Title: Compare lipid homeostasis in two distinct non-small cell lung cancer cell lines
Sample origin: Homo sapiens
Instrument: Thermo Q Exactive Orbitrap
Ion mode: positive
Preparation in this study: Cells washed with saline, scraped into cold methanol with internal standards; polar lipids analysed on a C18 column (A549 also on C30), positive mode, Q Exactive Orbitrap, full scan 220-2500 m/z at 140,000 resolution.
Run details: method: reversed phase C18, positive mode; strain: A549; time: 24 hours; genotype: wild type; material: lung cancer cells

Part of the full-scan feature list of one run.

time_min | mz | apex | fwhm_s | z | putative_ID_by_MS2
7.42 | 301.211 | 1.3e7 | 6 | 1 |
7.81 | 524.371 | 5.3e6 | 6 | 1 | LPC 18:0, C26H54NO7P [M+H]+
7.93 | 659.286 | 2.0e7 | 6 | 1 |
7.95 | 637.304 | 6.8e7 | 6 | 1 |
7.95 | 654.331 | 2.2e7 | 5 | 1 |
7.95 | 696.352 | 3.8e6 | 6 | 1 |
7.99 | 256.263 | 1.3e7 | 5 | 1 | Palmitamide, C16H33NO [M+H]+
8.03 | 524.370 | 5.9e7 | 6 | 1 | LPC 18:0, C26H54NO7P [M+H]+
8.03 | 546.352 | 2.0e7 | 6 | 1 |
8.22 | 353.266 | 6.9e6 | 5 | 1 |
8.32 | 349.237 | 4.8e6 | 12 | 1 |
8.33 | 371.219 | 4.2e6 | 13 | 1 |
8.43 | 386.325 | 4.9e6 | 5 | 1 |
8.44 | 329.242 | 1.7e7 | 6 | 1 |
8.68 | 365.302 | 1.2e7 | 6 | 1 |
8.68 | 283.263 | 5.3e6 | 6 | 1 |
8.68 | 325.310 | 5.0e6 | 6 | 1 |
8.73 | 408.308 | 4.1e6 | 6 | 1 |
8.81 | 363.252 | 2.4e7 | 12 | 1 |
8.81 | 385.234 | 2.0e7 | 12 | 1 | C22H34NaO4+
9.02 | 284.294 | 6.3e6 | 6 | 1 |
9.05 | 681.649 | 3.2e7 | 7 | 1 | C42H85N2O4+
9.06 | 760.666 | 1.1e7 | 7 | 1 |
9.08 | 701.618 | 1.0e8 | 7 | 1 |
9.08 | 723.599 | 2.6e7 | 7 | 1 |
9.08 | 683.608 | 4.3e6 | 7 | 1 |
9.09 | 365.105 | 9.9e6 | 373 | - |
9.19 | 381.297 | 3.7e7 | 6 | 1 |
9.19 | 341.304 | 1.1e7 | 6 | 1 | C21H41O3+
9.19 | 359.315 | 5.3e6 | 6 | 1 | MG 18:0, C21H42O4 [M+H]+
9.19 | 379.318 | 3.9e6 | 6 | 1 |
9.19 | 699.603 | 3.7e6 | 6 | 1 |
9.38 | 557.208 | 1.1e7 | 5 | 1 |
9.38 | 562.164 | 5.9e6 | 5 | 1 |
9.45 | 401.341 | 6.5e6 | 6 | 1 | C27H45O2+
9.52 | 338.341 | 4.4e6 | 6 | 1 |
9.63 | 391.284 | 3.4e7 | 6 | 1 |
9.63 | 413.265 | 2.9e7 | 6 | 1 |
9.63 | 279.159 | 4.4e6 | 6 | 1 |
9.70 | 371.315 | 5.7e7 | 5 | 1 | Di(2-ethylhexyl) adipate, C22H42O4 [M+H]+
9.70 | 393.297 | 4.9e7 | 5 | 1 |
9.70 | 259.190 | 8.1e6 | 5 | 1 |
9.83 | 744.562 | 6.5e6 | 6 | 1 | C41H78NO10+
9.90 | 385.273 | 4.9e6 | 8 | 1 | C25H37O3+
10.08 | 338.341 | 9.9e7 | 5 | 1 |
10.08 | 360.323 | 4.9e7 | 6 | 1 |
10.08 | 321.315 | 5.7e6 | 6 | 1 | C22H41O+
10.08 | 675.675 | 5.0e6 | 4 | 1 | C44H87N2O2+
10.18 | 585.240 | 5.6e7 | 5 | 1 |
10.18 | 590.195 | 2.6e7 | 5 | 1 |
10.42 | 419.315 | 5.2e6 | 21 | 1 |
10.42 | 441.297 | 4.2e6 | 21 | 1 |
10.52 | 602.513 | 5.8e6 | 6 | 1 |
10.52 | 599.503 | 5.0e6 | 6 | 1 |
10.62 | 628.528 | 2.4e7 | 6 | 1 |
10.62 | 910.540 | 1.1e7 | 7 | 1 |
10.62 | 625.518 | 8.5e6 | 7 | 1 | C41H69O4+
10.62 | 888.558 | 5.9e6 | 7 | 1 |
10.62 | 637.623 | 4.1e6 | 6 | 1 | C40H81N2O3+
10.62 | 907.530 | 3.5e6 | 7 | 1 | C47H81O13P [M+Na]+
10.65 | 657.592 | 1.6e7 | 6 | 1 | C42H77N2O3+
10.74 | 675.543 | 2.9e7 | 6 | 1 | SM 32:1;O2, C37H75N2O6P [M+H]+
10.74 | 697.525 | 8.6e6 | 6 | 1 | C37H75N2O6P [M+Na]+
10.82 | 877.634 | 2.8e7 | 6 | 1 |
10.82 | 855.652 | 2.5e7 | 6 | 1 |
10.82 | 678.506 | 1.2e7 | 6 | 1 | C36H72NO8P [M+H]+
10.82 | 837.642 | 6.3e6 | 6 | 1 |
10.82 | 689.542 | 6.0e6 | 6 | 1 |
10.82 | 687.536 | 5.6e6 | 6 | - |
10.82 | 681.516 | 5.2e6 | 7 | - |
10.82 | 688.539 | 5.1e6 | 6 | - |
10.82 | 686.533 | 4.8e6 | 6 | - |
10.82 | 513.536 | 4.1e6 | 6 | 1 |
10.82 | 682.519 | 4.1e6 | 6 | 1 |
10.82 | 685.529 | 3.7e6 | 6 | - |
10.82 | 693.556 | 3.6e6 | 6 | 1 |
10.87 | 683.607 | 5.1e6 | 9 | 1 |
10.90 | 613.271 | 1.9e8 | 5 | 1 |
10.90 | 618.225 | 5.7e7 | 5 | 1 |
10.90 | 634.199 | 4.2e6 | 5 | 1 |
10.91 | 701.558 | 6.4e7 | 7 | 1 | SM 34:2;O2, C39H77N2O6P [M+H]+
10.91 | 723.540 | 1.8e7 | 6 | 1 | C39H77N2NaO6P+
10.91 | 709.584 | 5.6e6 | 6 | 1 |
10.91 | 707.577 | 4.2e6 | 6 | 1 |
10.92 | 580.528 | 1.1e7 | 9 | 1 |
10.92 | 590.561 | 5.9e6 | 8 | 1 |
10.92 | 588.555 | 5.1e6 | 7 | 1 |
10.92 | 592.568 | 4.5e6 | 7 | 1 |
10.92 | 586.548 | 3.6e6 | 9 | - |
10.95 | 546.487 | 3.7e6 | 24 | 1 | C35H64NO3+
10.97 | 606.544 | 2.0e7 | 8 | 1 | C38H72NO4+
10.97 | 814.603 | 4.2e6 | 8 | 1 |
10.98 | 429.372 | 5.6e6 | 5 | 1 | C29H49O2+
10.98 | 752.563 | 4.7e6 | 4 | 1 |
11.00 | 730.581 | 5.1e6 | 5 | 1 |
11.00 | 603.534 | 4.6e6 | 11 | - | C39H71O4+
11.00 | 651.533 | 4.5e6 | 5 | 1 |
11.01 | 677.558 | 1.3e7 | 5 | 1 | C37H77N2O6P [M+H]+
11.01 | 654.543 | 6.8e6 | 5 | 1 |
11.01 | 281.051 | 5.8e6 | 410 | - |
11.01 | 568.528 | 3.8e6 | 5 | 1 |
11.02 | 909.545 | 2.8e7 | 8 | 1 |
11.02 | 707.531 | 2.7e7 | 8 | 1 |
11.02 | 912.555 | 2.7e7 | 8 | 1 |
11.02 | 640.576 | 2.1e7 | 6 | 1 |
11.02 | 642.583 | 1.7e7 | 6 | 1 |
11.02 | 637.566 | 1.7e7 | 6 | - |
11.02 | 635.560 | 1.4e7 | 6 | - |
11.02 | 902.613 | 5.1e6 | 5 | 1 |
11.02 | 920.582 | 4.4e6 | 7 | 1 |
11.02 | 897.596 | 3.9e6 | 7 | - |
11.04 | 627.534 | 1.4e8 | 6 | 1 |
11.04 | 630.543 | 1.3e8 | 6 | 1 |
11.04 | 890.573 | 3.1e7 | 6 | 1 |
11.04 | 887.563 | 3.0e7 | 6 | 1 |
11.04 | 638.570 | 2.0e7 | 6 | - |
11.04 | 639.573 | 1.6e7 | 6 | - |
11.04 | 636.563 | 1.6e7 | 5 | - |
11.04 | 715.558 | 1.6e7 | 7 | 1 |
11.04 | 907.599 | 1.1e7 | 6 | 1 |
11.04 | 904.587 | 1.0e7 | 6 | 1 |
11.04 | 898.600 | 5.3e6 | 5 | 1 |
11.04 | 896.593 | 4.3e6 | 6 | - |
11.04 | 895.590 | 3.6e6 | 6 | - |
11.05 | 689.558 | 6.4e7 | 5 | 1 |
11.05 | 704.521 | 4.5e7 | 8 | 1 | C38H75NO8P+
11.05 | 713.551 | 1.6e7 | 8 | - |
11.05 | 714.554 | 1.5e7 | 7 | - |
11.05 | 712.548 | 1.4e7 | 8 | - |
11.05 | 711.544 | 1.3e7 | 8 | - |
11.05 | 710.541 | 1.1e7 | 7 | - |
11.05 | 719.570 | 9.0e6 | 8 | 1 | C39H79N2O7P [M+H]+
11.05 | 697.585 | 5.4e6 | 5 | 1 |
11.05 | 723.584 | 4.1e6 | 8 | 1 |
11.05 | 695.578 | 3.9e6 | 5 | 1 |
11.10 | 693.599 | 3.4e7 | 5 | 1 |
11.10 | 675.588 | 3.4e7 | 5 | 1 |
11.10 | 513.536 | 9.0e6 | 5 | 1 |
11.11 | 715.582 | 3.8e7 | 5 | 1 |
11.11 | 762.527 | 1.2e7 | 15 | 1 | PS 34:1, C40H76NO10P [M+H]+
11.11 | 765.536 | 4.5e6 | 15 | 1 |
11.12 | 656.559 | 4.5e6 | 6 | 1 |
11.14 | 692.522 | 7.2e6 | 6 | 1 |
11.18 | 754.537 | 6.1e6 | 6 | - |
11.18 | 755.530 | 5.7e6 | 10 | 1 |
11.20 | 733.547 | 2.5e7 | 13 | 1 |
11.20 | 665.655 | 2.5e7 | 6 | 1 | C42H85N2O3+
11.20 | 531.407 | 5.5e6 | 5 | 1 |
11.20 | 738.564 | 4.2e6 | 11 | - |
11.21 | 685.623 | 1.0e8 | 7 | 1 | C44H81N2O3+
11.21 | 730.537 | 2.5e7 | 13 | 1 | PC 32:2, C40H76NO8P [M+H]+
11.21 | 707.605 | 2.0e7 | 7 | 1 |
11.21 | 667.613 | 1.1e7 | 6 | 1 |
11.21 | 744.671 | 8.3e6 | 7 | 1 |
11.21 | 788.543 | 7.6e6 | 17 | 1 | PS 36:2, C42H78NO10P [M+H]+
11.21 | 741.574 | 6.2e6 | 13 | 1 |
11.21 | 739.567 | 5.6e6 | 11 | - |
11.21 | 752.519 | 4.8e6 | 12 | 1 | C40H76NO8P [M+Na]+
11.21 | 740.571 | 4.6e6 | 11 | - |
11.21 | 737.561 | 3.8e6 | 12 | - |
11.21 | 736.558 | 3.5e6 | 12 | - |
11.22 | 365.105 | 7.5e6 | 15 | 1 |
11.27 | 656.559 | 5.4e6 | 6 | 1 |
11.27 | 653.549 | 5.4e6 | 6 | 1 |
11.31 | 721.547 | 9.9e6 | 10 | 1 |
11.31 | 516.425 | 3.6e6 | 5 | 1 | C29H54O6 [M+NH4]+
11.32 | 911.560 | 7.6e6 | 7 | - | C47H85NaO13P+
11.32 | 644.600 | 4.9e6 | 6 | 1 |
11.32 | 639.583 | 4.4e6 | 7 | - |
11.32 | 637.576 | 3.9e6 | 7 | - |
11.34 | 629.549 | 3.5e7 | 7 | 1 |
11.34 | 632.559 | 2.2e7 | 7 | 1 |
11.34 | 718.536 | 1.6e7 | 9 | 1 |
11.34 | 634.566 | 1.4e7 | 7 | 1 |
11.34 | 608.559 | 1.4e7 | 6 | 1 |
11.34 | 610.566 | 8.2e6 | 6 | 1 |
11.34 | 729.570 | 7.5e6 | 7 | 1 |
11.34 | 642.592 | 5.2e6 | 7 | 1 |
11.34 | 640.586 | 5.0e6 | 6 | - |
11.34 | 889.579 | 4.7e6 | 7 | - |
11.34 | 636.573 | 4.5e6 | 7 | - |
11.34 | 890.574 | 4.4e6 | 6 | 1 |
11.34 | 641.589 | 4.3e6 | 6 | - |
11.34 | 618.593 | 4.1e6 | 6 | 1 |
11.34 | 892.586 | 3.8e6 | 7 | 1 |
11.35 | 703.574 | 7.8e8 | 6 | 1 |
11.35 | 711.600 | 9.6e7 | 6 | 1 |
11.35 | 709.593 | 7.2e7 | 6 | 1 |
11.35 | 715.613 | 6.0e7 | 6 | 1 |
11.35 | 707.586 | 4.4e7 | 6 | 1 |
11.35 | 719.626 | 2.2e7 | 6 | 1 |
11.35 | 723.640 | 1.4e7 | 6 | 1 |
11.35 | 733.582 | 1.1e7 | 6 | 1 |
11.35 | 731.576 | 9.4e6 | 6 | 1 |
11.35 | 605.549 | 4.7e6 | 7 | - | C39H74O5 [M+H-H2O]+
11.35 | 1406.140 | 4.3e6 | 5 | 1 |
11.36 | 725.555 | 9.0e7 | 6 | 1 |
11.36 | 727.653 | 5.7e6 | 6 | 1 |
11.38 | 737.595 | 7.1e6 | 6 | 1 | C41H83N2NaO5P+
11.39 | 655.565 | 6.7e6 | 6 | - |
11.39 | 658.575 | 5.6e6 | 6 | 1 |
11.39 | 854.568 | 4.3e6 | 5 | 1 |
11.39 | 660.582 | 4.2e6 | 6 | 1 |
11.43 | 780.552 | 2.0e7 | 8 | 1 | PC 36:5, C44H78NO8P [M+H]+
11.43 | 791.590 | 4.1e6 | 5 | 1 |
11.44 | 706.537 | 1.2e8 | 6 | 1 | C38H77NO8P+
11.44 | 717.574 | 6.2e7 | 6 | 1 |
11.44 | 709.547 | 6.2e7 | 6 | 1 |
11.44 | 715.567 | 5.6e7 | 6 | - |
11.44 | 716.570 | 5.2e7 | 6 | - |
11.44 | 714.564 | 5.0e7 | 6 | - |
11.44 | 721.587 | 4.1e7 | 6 | 1 |
11.44 | 713.561 | 3.6e7 | 6 | - |
11.44 | 712.557 | 3.6e7 | 6 | - |
11.44 | 725.600 | 2.9e7 | 6 | 1 |
11.44 | 729.614 | 1.9e7 | 6 | 1 |
11.44 | 728.519 | 1.6e7 | 6 | 1 |
11.44 | 783.562 | 1.3e7 | 14 | 1 |
11.44 | 739.557 | 9.7e6 | 6 | 1 |
11.44 | 741.565 | 8.5e6 | 6 | 1 |
11.44 | 738.553 | 8.2e6 | 6 | - |
11.44 | 737.550 | 8.0e6 | 6 | - |
11.44 | 736.546 | 7.4e6 | 6 | - |
11.44 | 732.535 | 5.8e6 | 6 | - |
11.44 | 735.543 | 4.9e6 | 5 | - |
11.44 | 733.627 | 4.6e6 | 6 | 1 |
11.44 | 745.582 | 4.4e6 | 6 | 1 |
11.47 | 830.568 | 5.9e6 | 6 | - |
11.48 | 768.551 | 4.6e6 | 6 | 1 |
11.50 | 744.552 | 9.8e6 | 7 | 1 | C41H78NO8P [M+H]+
11.50 | 747.561 | 9.1e6 | 10 | 1 |
11.50 | 814.553 | 6.0e6 | 14 | - |
11.50 | 738.645 | 5.0e6 | 5 | 1 |
11.51 | 641.302 | 2.9e8 | 6 | 1 |
11.51 | 646.257 | 5.7e7 | 5 | 1 |
11.51 | 790.558 | 3.9e7 | 15 | 1 |
11.51 | 812.540 | 1.3e7 | 15 | 1 |
11.51 | 815.552 | 6.1e6 | 16 | 1 |
11.51 | 662.231 | 3.9e6 | 5 | 1 |
11.52 | 729.589 | 1.7e7 | 6 | 1 |
11.52 | 756.547 | 1.6e7 | 14 | - | PC 34:3, C42H78NO8P [M+H]+
11.52 | 793.568 | 1.5e7 | 15 | - |
11.54 | 759.560 | 1.4e7 | 21 | - |
11.58 | 767.532 | 5.1e6 | 7 | - |
11.58 | 770.591 | 3.7e6 | 6 | - |
11.59 | 735.563 | 2.6e8 | 9 | 1 |
11.59 | 743.589 | 1.2e8 | 10 | 1 |
11.59 | 747.602 | 7.2e7 | 10 | 1 |
11.59 | 757.544 | 3.9e7 | 9 | 1 |
11.59 | 765.570 | 1.7e7 | 9 | 1 |
11.59 | 763.563 | 1.7e7 | 7 | - |
11.59 | 762.560 | 1.2e7 | 7 | - |
11.59 | 794.570 | 1.0e7 | 13 | 1 |
11.59 | 761.557 | 1.0e7 | 7 | - |
11.59 | 760.557 | 1.0e7 | 12 | - |
11.59 | 764.521 | 6.3e6 | 6 | 1 |
11.59 | 797.579 | 5.9e6 | 9 | 1 |
11.59 | 771.592 | 5.2e6 | 6 | - |
11.59 | 856.583 | 4.7e6 | 7 | 1 |
11.60 | 705.589 | 2.2e8 | 6 | 1 | C39H82N2O6P+
11.60 | 741.582 | 1.0e8 | 10 | - |
11.60 | 742.586 | 9.1e7 | 10 | - |
11.60 | 739.576 | 6.9e7 | 10 | - |
11.60 | 738.572 | 5.9e7 | 11 | - |
11.60 | 727.572 | 3.2e7 | 6 | 1 |
11.60 | 713.616 | 1.9e7 | 6 | 1 |
11.60 | 711.609 | 1.6e7 | 5 | 1 |
11.60 | 717.629 | 1.3e7 | 5 | 1 |
11.60 | 709.602 | 8.3e6 | 6 | 1 |
11.60 | 721.643 | 7.2e6 | 6 | 1 |
11.60 | 725.656 | 5.8e6 | 5 | 1 |
11.60 | 693.516 | 4.9e6 | 7 | 1 |
11.62 | 740.579 | 8.0e7 | 11 | - |
11.62 | 369.351 | 1.8e7 | 5 | 1 | C27H45+
11.62 | 764.567 | 1.4e7 | 9 | - |
11.62 | 769.584 | 1.1e7 | 8 | - |
11.62 | 690.505 | 1.0e7 | 10 | 1 |
11.63 | 732.553 | 4.6e8 | 11 | 1 |
11.63 | 754.534 | 6.7e7 | 10 | 1 |
11.65 | 751.615 | 2.4e7 | 11 | 1 |
11.65 | 750.612 | 1.9e7 | 11 | - |
11.65 | 755.629 | 1.6e7 | 11 | 1 |
11.65 | 759.642 | 6.2e6 | 9 | 1 |
11.66 | 717.590 | 1.1e7 | 6 | 1 |
11.67 | 836.539 | 4.0e6 | 16 | 1 |
11.68 | 651.566 | 5.0e6 | 7 | 1 |
11.70 | 821.618 | 8.4e6 | 7 | 1 |
11.70 | 814.593 | 6.2e6 | 9 | - |
11.70 | 831.560 | 4.1e6 | 7 | - |
11.71 | 806.568 | 4.6e7 | 6 | 1 | C46H81NO8P+
11.71 | 809.578 | 3.0e7 | 7 | 1 |
11.71 | 817.603 | 1.2e7 | 8 | 1 |
11.71 | 815.596 | 9.5e6 | 7 | - |
11.71 | 816.600 | 8.7e6 | 6 | - |
11.71 | 828.549 | 6.4e6 | 6 | 1 |
11.71 | 813.588 | 5.7e6 | 9 | - |
11.71 | 812.585 | 4.6e6 | 8 | - |
11.73 | 716.521 | 2.2e7 | 10 | 1 | C39H75NO8P+
11.73 | 719.531 | 1.6e7 | 9 | - |
11.73 | 767.531 | 1.4e7 | 6 | 1 |
11.73 | 777.565 | 5.4e6 | 5 | 1 |
11.74 | 720.556 | 1.9e7 | 6 | 1 |
11.74 | 723.563 | 1.0e7 | 6 | 1 |
11.74 | 764.522 | 7.8e6 | 6 | - |
11.74 | 775.557 | 5.5e6 | 6 | 1 |
11.74 | 730.589 | 4.4e6 | 6 | - |
11.74 | 738.503 | 4.1e6 | 10 | - |
11.75 | 761.578 | 1.9e8 | 10 | 1 |
11.75 | 731.592 | 4.4e6 | 6 | - |
11.75 | 733.594 | 3.7e6 | 4 | 1 |
11.76 | 782.568 | 1.7e8 | 6 | 1 |
11.76 | 785.577 | 9.4e7 | 6 | 1 |
11.76 | 793.603 | 3.8e7 | 6 | 1 |
11.76 | 722.511 | 3.4e7 | 6 | 1 | C41H73NO7P+
11.76 | 792.600 | 3.0e7 | 6 | - |
11.76 | 791.597 | 3.0e7 | 6 | - |
11.76 | 797.617 | 2.5e7 | 6 | 1 |
11.76 | 804.549 | 2.2e7 | 6 | 1 |
11.76 | 790.593 | 2.1e7 | 6 | - |
11.76 | 788.587 | 1.8e7 | 6 | - |
11.76 | 789.590 | 1.7e7 | 6 | - |
11.76 | 725.521 | 1.4e7 | 6 | 1 |
11.76 | 744.493 | 6.1e6 | 6 | 1 |
11.78 | 748.549 | 4.0e6 | 5 | - |
11.79 | 758.568 | 2.3e8 | 10 | 1 | C42H81NO8P+
11.79 | 769.605 | 4.7e7 | 9 | 1 |
11.79 | 740.521 | 4.5e7 | 6 | 1 |
11.79 | 768.602 | 3.5e7 | 8 | - |
11.79 | 767.599 | 3.4e7 | 9 | - |
11.79 | 743.532 | 2.9e7 | 6 | 1 |
11.79 | 780.549 | 2.8e7 | 11 | 1 |
11.79 | 766.596 | 2.7e7 | 8 | - |
11.79 | 773.618 | 2.7e7 | 9 | 1 |
11.79 | 765.592 | 2.3e7 | 9 | - |
11.79 | 751.558 | 9.1e6 | 6 | 1 |
11.79 | 762.505 | 7.5e6 | 6 | 1 |
11.79 | 690.542 | 7.2e6 | 6 | 1 | PC O-30:1, C38H76NO7P [M+H]+
11.79 | 749.551 | 6.1e6 | 6 | - |
11.79 | 755.572 | 6.0e6 | 5 | 1 |
11.79 | 750.554 | 5.5e6 | 5 | - |
11.79 | 765.517 | 5.1e6 | 9 | - |
11.79 | 747.544 | 4.2e6 | 5 | - |
11.79 | 777.633 | 4.1e6 | 11 | 1 |
11.79 | 746.541 | 3.6e6 | 5 | - |
11.80 | 710.511 | 3.8e6 | 6 | 1 |
11.82 | 835.593 | 2.5e7 | 6 | 1 |
11.83 | 832.583 | 2.5e7 | 6 | 1 | PC 40:7, C48H82NO8P [M+H]+
11.83 | 857.575 | 4.4e6 | 6 | 1 |
11.84 | 793.544 | 1.5e7 | 6 | 1 |
11.84 | 963.905 | 1.4e7 | 6 | 1 |
11.84 | 692.557 | 8.0e6 | 6 | 1 |
11.84 | 854.565 | 4.8e6 | 6 | 1 | C48H82NO8P [M+Na]+
11.86 | 983.873 | 6.5e7 | 6 | 1 |
11.86 | 1005.855 | 1.4e7 | 7 | 1 |
11.86 | 790.532 | 6.2e6 | 6 | - |
11.87 | 1056.963 | 6.7e6 | 6 | 1 |
11.87 | 1042.922 | 3.8e6 | 7 | 1 |
11.88 | 746.569 | 9.1e7 | 8 | 1 |
11.88 | 749.578 | 6.0e7 | 8 | 1 |
11.88 | 755.599 | 1.1e7 | 9 | - |
11.88 | 754.594 | 7.8e6 | 10 | - |
11.88 | 819.620 | 7.0e6 | 7 | 1 |
11.88 | 823.633 | 5.3e6 | 7 | 1 |
11.88 | 818.617 | 5.1e6 | 7 | - |
11.90 | 808.584 | 1.1e8 | 6 | 1 |
11.90 | 811.593 | 8.6e7 | 7 | 1 |
11.90 | 830.565 | 1.7e7 | 6 | 1 |
11.90 | 757.605 | 1.4e7 | 8 | 1 |
11.90 | 756.602 | 1.0e7 | 8 | - |
11.90 | 761.617 | 7.3e6 | 8 | 1 |
11.90 | 817.614 | 5.5e6 | 7 | - |
11.90 | 816.610 | 4.3e6 | 6 | - |
11.91 | 766.537 | 9.0e7 | 6 | 1 | C43H77NO8P+
11.91 | 769.547 | 6.7e7 | 6 | 1 |
11.91 | 788.518 | 1.6e7 | 6 | 1 |
11.91 | 791.530 | 1.0e7 | 6 | 1 |
11.91 | 779.583 | 4.6e6 | 6 | 1 |
11.91 | 777.576 | 3.8e6 | 6 | - |
11.92 | 784.584 | 8.0e7 | 11 | - |
11.92 | 787.594 | 7.5e7 | 10 | 1 |
11.92 | 742.538 | 1.6e7 | 9 | - | C41H77NO8P+
11.92 | 806.566 | 1.4e7 | 10 | - |
11.92 | 745.548 | 1.3e7 | 8 | - |
11.94 | 674.511 | 1.4e7 | 8 | 1 |
11.94 | 810.753 | 5.1e6 | 29 | - |
11.95 | 734.965 | 4.9e6 | 6 | 2 |
11.95 | 1490.907 | 3.6e6 | 6 | 1 |
11.98 | 753.588 | 1.2e7 | 10 | - |
11.99 | 731.605 | 5.1e7 | 6 | 1 | SM 36:1;O2, C41H83N2O6P [M+H]+
11.99 | 716.558 | 1.7e7 | 10 | 1 | PC O-32:2, C40H78NO7P [M+H]+
11.99 | 739.632 | 3.8e6 | 6 | 1 |
12.01 | 822.753 | 1.4e7 | 24 | 1 | TG 48:1, C51H96O6 [M+NH4]+
12.01 | 834.600 | 1.2e7 | 12 | - | C48H85NO8P+
12.01 | 795.620 | 1.0e7 | 6 | 1 |
12.01 | 794.617 | 8.5e6 | 7 | - |
12.01 | 797.578 | 8.2e6 | 8 | 1 |
12.01 | 794.566 | 6.5e6 | 8 | - |
12.01 | 792.612 | 5.9e6 | 6 | - |
12.02 | 775.593 | 3.9e7 | 8 | 1 |
12.02 | 772.583 | 3.3e7 | 8 | 1 | C43H82NO8P [M+H]+
